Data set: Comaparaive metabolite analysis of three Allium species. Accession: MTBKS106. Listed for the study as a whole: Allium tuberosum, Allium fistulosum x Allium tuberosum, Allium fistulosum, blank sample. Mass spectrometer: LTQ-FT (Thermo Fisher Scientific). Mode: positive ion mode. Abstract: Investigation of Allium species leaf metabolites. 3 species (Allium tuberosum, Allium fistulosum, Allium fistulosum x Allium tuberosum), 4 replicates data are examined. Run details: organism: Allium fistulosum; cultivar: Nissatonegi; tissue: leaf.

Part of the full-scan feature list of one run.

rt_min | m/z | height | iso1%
39.16 | 315.093 | 7.1e5 | -
39.16 | 855.474 | 1.6e5 | 48
39.16 | 478.293 | 1.1e5 | -
39.16 | 723.432 | 9.8e4 | 38
39.23 | 615.405 | 8.7e4 | 39
39.26 | 235.181 | 4.3e5 | -
39.32 | 235.181 | 3.8e5 | -
39.38 | 520.340 | 9.6e4 | 29
39.57 | 235.181 | 4.0e5 | -
39.84 | 317.090 | 9.5e4 | -
40.09 | 540.613 | 9.2e4 | -
40.12 | 235.181 | 4.0e5 | -
40.24 | 315.093 | 7.8e5 | -
40.27 | 380.032 | 2.2e5 | -
40.56 | 235.181 | 4.3e5 | -
40.59 | 317.090 | 1.0e5 | -
40.82 | 235.181 | 4.6e5 | 17
40.82 | 415.212 | 2.0e5 | 37
40.82 | 1023.487 | 1.9e5 | 67
40.82 | 432.238 | 1.1e5 | 31
40.94 | 515.322 | 1.4e5 | 18
40.94 | 497.311 | 8.6e4 | -
41.04 | 315.094 | 7.6e5 | -
41.10 | 315.093 | 8.5e5 | 22
41.10 | 235.181 | 5.0e5 | -
41.10 | 723.432 | 2.0e5 | 39
41.29 | 380.032 | 2.1e5 | -
41.32 | 235.181 | 4.6e5 | 13
41.38 | 315.093 | 8.2e5 | 22
41.41 | 235.181 | 4.1e5 | -
41.57 | 235.181 | 4.2e5 | -
41.60 | 599.410 | 6.1e5 | 35
41.62 | 599.401 | 1.2e5 | -
41.68 | 235.180 | 4.7e5 | -
41.83 | 317.090 | 1.1e5 | 18
41.89 | 235.181 | 4.7e5 | -
42.02 | 315.094 | 8.2e5 | -
42.02 | 235.180 | 4.5e5 | -
42.20 | 315.093 | 8.4e5 | 9
42.23 | 316.093 | 1.8e5 | 11
42.26 | 315.093 | 8.5e5 | 9
42.47 | 235.181 | 4.7e5 | -
42.47 | 599.410 | 9.5e4 | 40
42.59 | 235.180 | 5.0e5 | 15
42.62 | 464.130 | 8.9e4 | -
42.74 | 235.181 | 5.6e5 | 14
42.74 | 463.131 | 3.6e5 | -
42.80 | 315.093 | 9.8e4 | -
42.92 | 235.181 | 5.3e5 | -
43.02 | 584.410 | 1.2e5 | -
43.02 | 583.398 | 1.1e5 | -
43.05 | 583.415 | 1.8e6 | 51
43.13 | 235.181 | 5.2e5 | -
43.24 | 463.131 | 3.9e5 | -
43.32 | 235.181 | 5.5e5 | 14
43.38 | 235.181 | 5.5e5 | -
43.44 | 464.131 | 1.1e5 | 14
43.52 | 463.131 | 4.1e5 | 27
43.52 | 236.184 | 9.0e4 | -
43.52 | 391.109 | 8.6e4 | -
43.55 | 540.948 | 9.2e4 | -
43.73 | 540.613 | 1.1e5 | -
43.83 | 464.131 | 1.2e5 | -
43.83 | 1137.340 | 1.1e5 | 106
43.89 | 235.181 | 5.8e5 | 16
44.02 | 465.128 | 8.9e4 | -
44.15 | 463.131 | 4.4e5 | -
44.15 | 236.184 | 8.8e4 | -
44.22 | 235.181 | 5.1e5 | 3
44.45 | 235.181 | 6.3e5 | -
44.48 | 464.131 | 1.2e5 | -
44.51 | 609.272 | 1.9e5 | -
44.61 | 390.112 | 1.6e5 | -
44.76 | 464.131 | 1.3e5 | -
44.88 | 235.181 | 6.3e5 | -
44.88 | 463.131 | 4.8e5 | -
44.94 | 235.181 | 5.2e5 | -
45.12 | 390.112 | 1.7e5 | -
45.21 | 464.131 | 1.3e5 | -
45.39 | 235.181 | 5.8e5 | 17
45.39 | 390.112 | 1.6e5 | -
45.42 | 601.426 | 1.5e5 | 39
45.51 | 391.109 | 9.4e4 | -
45.60 | 235.181 | 6.2e5 | -
45.60 | 464.131 | 1.5e5 | -
45.72 | 380.034 | 2.4e5 | -
45.72 | 465.128 | 1.1e5 | -
45.72 | 391.109 | 9.2e4 | -
45.81 | 1101.699 | 9.2e4 | -
45.84 | 235.181 | 6.6e5 | 13
45.84 | 380.033 | 2.6e5 | -
45.87 | 810.400 | 1.0e5 | -
45.93 | 235.181 | 5.8e5 | -
46.02 | 380.034 | 2.2e5 | -
46.02 | 464.131 | 1.6e5 | -
46.02 | 465.128 | 1.1e5 | -
46.08 | 391.109 | 1.1e5 | 19
46.23 | 464.131 | 1.5e5 | -
46.27 | 390.112 | 1.9e5 | -
46.39 | 389.112 | 5.9e5 | -
